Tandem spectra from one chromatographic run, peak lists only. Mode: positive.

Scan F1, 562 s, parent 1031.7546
84.0394, 13
158.9650, 15
226.9482, 31
235.1334, 11
263.0933, 12
366.1307, 12
430.9197, 20
482.3181, 12
499.3848, 14
792.5974, 13
1027.7118, 12
1028.7566, 13
1029.7036, 25
1031.7513, 100

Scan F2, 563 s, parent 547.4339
130.0135, 16
159.1146, 13
176.1479, 14
222.1519, 14
263.1610, 100
264.1639, 54
265.1618, 19
281.2665, 16
291.1500, 17
298.3568, 14
433.3423, 14
545.3480, 16
545.4675, 14
547.4365, 48

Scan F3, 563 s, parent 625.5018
113.0497, 6
140.0826, 7
215.1364, 7
216.9251, 6
218.9213, 10
308.0063, 7
317.1761, 23
343.2239, 6
347.2180, 8
368.2506, 9
484.4225, 6
517.4238, 7
623.4666, 12
625.5009, 100

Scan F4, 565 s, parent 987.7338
54.0525, 10
104.9704, 9
129.9863, 11
158.9625, 27
226.9484, 45
363.9299, 10
447.8922, 9
600.4275, 9
701.4028, 10
701.4937, 11
925.6230, 10
983.7680, 10
985.6870, 17
987.7339, 100

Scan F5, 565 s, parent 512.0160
59.9556, 20
90.9731, 19
132.9847, 18
262.2143, 16
262.7974, 18
267.1466, 15
365.2496, 16
376.6703, 17
381.8828, 19
409.2793, 18
469.3672, 18
507.0409, 18
510.5036, 29
512.0139, 100

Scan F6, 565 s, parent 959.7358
226.9496, 27
265.9632, 35
417.2228, 13
430.9088, 17
457.2121, 12
702.5255, 12
733.5250, 13
757.5535, 12
866.2508, 15
929.6248, 13
955.7274, 16
956.7171, 19
957.7102, 32
959.7347, 100

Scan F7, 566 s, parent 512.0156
132.9894, 10
137.8253, 10
221.9742, 10
226.9504, 10
267.1610, 13
270.9708, 11
283.0469, 11
312.8800, 10
323.9935, 15
375.2272, 10
379.9129, 11
388.8471, 10
469.3714, 10
512.0167, 100

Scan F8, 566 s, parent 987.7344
158.9667, 14
226.9522, 24
265.9612, 15
294.9491, 13
529.3200, 11
545.9926, 11
627.4468, 13
732.5343, 12
758.8864, 12
918.7043, 11
926.6320, 11
983.7234, 11
985.6887, 16
987.7295, 100

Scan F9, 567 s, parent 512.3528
107.9641, 15
129.9886, 15
151.9236, 18
158.9631, 23
173.0815, 20
218.1570, 18
226.9531, 28
243.9370, 18
265.9662, 15
373.1629, 17
374.1392, 14
389.3178, 17
469.3702, 20
512.3495, 100

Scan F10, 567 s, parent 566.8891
129.9842, 10
158.9649, 30
217.0922, 12
226.9512, 100
228.9598, 12
294.9401, 17
310.3148, 10
353.2907, 10
362.9262, 34
366.1473, 9
430.9193, 13
500.3603, 9
563.4947, 12
565.0443, 12

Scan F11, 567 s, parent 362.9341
90.9779, 15
158.9667, 61
160.9637, 16
204.2214, 15
226.9512, 100
252.1185, 18
257.0399, 15
259.7633, 25
274.9559, 15
317.2179, 15
319.1901, 18
361.1470, 20
361.2760, 16
361.3195, 18

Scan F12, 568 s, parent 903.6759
226.9514, 52
362.9271, 100
430.9111, 52
498.9070, 33
566.8868, 30
587.5473, 27
634.8846, 41
872.6079, 25
873.6201, 26
899.6755, 31
900.6949, 35
901.6691, 39
901.7010, 37
903.6734, 71

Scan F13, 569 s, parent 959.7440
226.9529, 63
265.9596, 28
269.2649, 14
282.0076, 14
294.9389, 14
307.1940, 14
329.3741, 14
362.9330, 25
412.1370, 15
430.9187, 16
440.9678, 15
757.0110, 14
957.7062, 18
959.7398, 100

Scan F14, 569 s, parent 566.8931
108.9976, 8
158.9646, 43
159.9688, 8
164.9210, 8
226.9522, 100
227.9595, 13
228.9659, 10
310.3127, 8
338.1071, 8
362.9246, 23
430.9148, 24
563.4549, 12
564.7028, 10
565.0537, 16

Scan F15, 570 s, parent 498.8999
90.9903, 5
158.9638, 47
160.9689, 6
226.0070, 6
226.9531, 100
227.9564, 6
231.0996, 6
256.0146, 6
337.1099, 5
362.9258, 14
393.2361, 6
395.1904, 6
496.3523, 8
496.8309, 6

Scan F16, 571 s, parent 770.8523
158.9632, 13
178.0318, 12
226.9529, 100
227.9556, 15
262.2522, 18
263.2571, 14
294.9412, 30
362.9261, 61
430.9111, 53
431.9341, 11
498.9014, 26
566.8856, 25
768.5106, 12
768.5869, 12

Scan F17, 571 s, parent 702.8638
152.9793, 6
158.9657, 26
167.0035, 6
209.9270, 7
221.9829, 8
226.9508, 100
277.9579, 6
286.0893, 6
297.9687, 6
362.9298, 12
401.2349, 6
666.4465, 9
678.8104, 7
699.5424, 8

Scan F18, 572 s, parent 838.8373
158.9619, 17
226.9525, 87
265.9624, 25
362.9261, 85
363.9274, 12
365.1394, 13
430.9110, 100
498.9014, 39
566.8983, 42
634.8739, 24
702.8558, 28
756.5417, 13
757.0381, 17
835.5840, 12

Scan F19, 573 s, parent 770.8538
89.0262, 7
90.9760, 10
158.9644, 31
226.9520, 100
265.9758, 7
294.9462, 7
362.9249, 20
430.9178, 16
431.9087, 7
485.3011, 10
631.9524, 10
665.9352, 8
753.7725, 7
767.5924, 8

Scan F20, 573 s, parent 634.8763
90.9797, 6
158.9639, 48
180.9679, 6
226.1083, 5
226.9529, 100
262.8683, 5
278.0341, 5
283.2589, 6
294.9561, 5
362.9315, 10
433.3587, 7
603.3937, 6
631.9574, 6
632.9676, 6

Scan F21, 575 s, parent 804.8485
59.9050, 10
158.9643, 18
226.9513, 100
227.9517, 11
265.9657, 21
294.9474, 11
362.9296, 24
401.9347, 10
430.9129, 28
432.9283, 16
498.9013, 23
566.8909, 13
770.8557, 13
801.0246, 11

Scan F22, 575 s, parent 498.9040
79.0293, 10
90.9765, 10
146.0991, 12
158.9660, 50
162.9452, 10
164.9220, 10
226.9533, 100
227.0169, 10
227.9617, 14
228.9626, 10
265.0187, 12
294.9382, 10
298.9189, 13
362.9188, 9

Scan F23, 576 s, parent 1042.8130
158.9618, 27
226.9534, 100
294.9426, 17
362.9294, 48
430.9164, 87
431.9210, 20
498.9018, 50
566.8931, 21
634.8839, 71
635.8724, 17
702.8646, 47
770.8541, 39
838.8398, 23
906.8281, 31

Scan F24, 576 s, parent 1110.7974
158.9662, 14
226.9531, 100
227.9527, 6
228.9565, 5
265.9722, 6
294.9394, 7
362.9283, 32
430.9164, 37
498.9024, 16
566.8924, 22
634.8890, 8
770.8672, 8
838.8602, 6
1107.8304, 8

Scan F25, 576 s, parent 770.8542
90.9775, 6
100.9654, 3
158.9653, 32
159.9694, 4
203.9121, 3
226.9524, 100
294.9440, 8
362.9296, 20
430.9132, 12
432.9128, 3
485.2708, 3
498.9090, 6
512.3530, 3
566.9125, 3

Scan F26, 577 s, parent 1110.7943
226.9521, 100
294.9365, 18
362.9267, 70
430.9124, 93
431.9254, 18
498.8996, 31
566.8926, 92
702.8625, 74
770.8511, 60
838.8405, 65
906.8222, 26
907.8392, 14
974.8121, 25
1042.8149, 15

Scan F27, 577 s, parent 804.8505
158.9657, 28
226.9511, 100
228.9596, 9
265.9596, 10
294.9351, 9
362.9284, 31
401.9385, 6
430.9142, 37
431.9175, 5
498.8961, 16
566.8835, 16
634.8788, 11
702.8601, 16
770.8522, 8

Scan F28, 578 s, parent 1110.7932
158.9646, 16
226.9530, 100
362.9241, 37
430.9158, 57
498.9011, 32
566.8913, 31
634.8772, 25
702.8687, 49
770.8468, 31
838.8463, 35
906.8245, 26
940.8332, 22
974.8111, 20
1042.8093, 15

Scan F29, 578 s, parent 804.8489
158.9654, 16
226.9517, 100
227.9543, 12
276.0188, 5
294.9401, 8
362.9273, 47
363.9315, 6
430.9136, 42
431.9136, 5
498.8976, 33
500.9043, 6
566.8950, 13
634.8750, 17
702.8704, 9

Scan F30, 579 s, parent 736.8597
158.9630, 13
159.9688, 5
187.1132, 5
226.9514, 100
227.9575, 5
228.9514, 4
294.9451, 8
362.9251, 36
430.9111, 36
498.9034, 8
566.8847, 12
634.8835, 10
723.4565, 6
733.5704, 6

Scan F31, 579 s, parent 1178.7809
226.9513, 100
362.9306, 19
430.9144, 32
498.8997, 18
566.8885, 28
634.8718, 20
702.8648, 23
770.8544, 34
771.8692, 13
838.8458, 14
906.8340, 18
974.8137, 25
1076.8245, 13
1178.7740, 14

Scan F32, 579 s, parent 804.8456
90.9750, 9
158.9638, 31
226.9506, 100
294.9385, 17
362.9257, 60
430.9156, 46
498.8980, 19
566.8951, 27
567.8890, 11
634.8761, 15
702.8605, 10
753.4340, 11
755.4714, 9
770.8576, 15

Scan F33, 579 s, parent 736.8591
158.9651, 40
183.9818, 9
200.9635, 10
226.9512, 100
227.9529, 14
294.9391, 33
362.9264, 54
365.1584, 8
430.9146, 61
431.9102, 14
498.8985, 25
566.8726, 10
634.8749, 15
702.8447, 20

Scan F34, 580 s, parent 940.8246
158.9647, 15
193.9861, 12
226.9496, 100
301.2523, 12
362.9228, 63
401.9544, 15
430.9129, 35
498.8969, 19
499.9019, 16
634.8701, 15
702.8599, 31
727.4941, 12
770.8342, 12
838.8235, 14

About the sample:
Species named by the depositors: Homo sapiens
Instrument: maXis
Preparation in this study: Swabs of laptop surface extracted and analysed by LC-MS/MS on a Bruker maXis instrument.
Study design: Swab samples were collected from a laptop surface and analysed by LC-MS/MS to profile surface chemistry.
This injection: material: laptop surface swab; setting: laptop surface
Title: laptop v3
MassIVE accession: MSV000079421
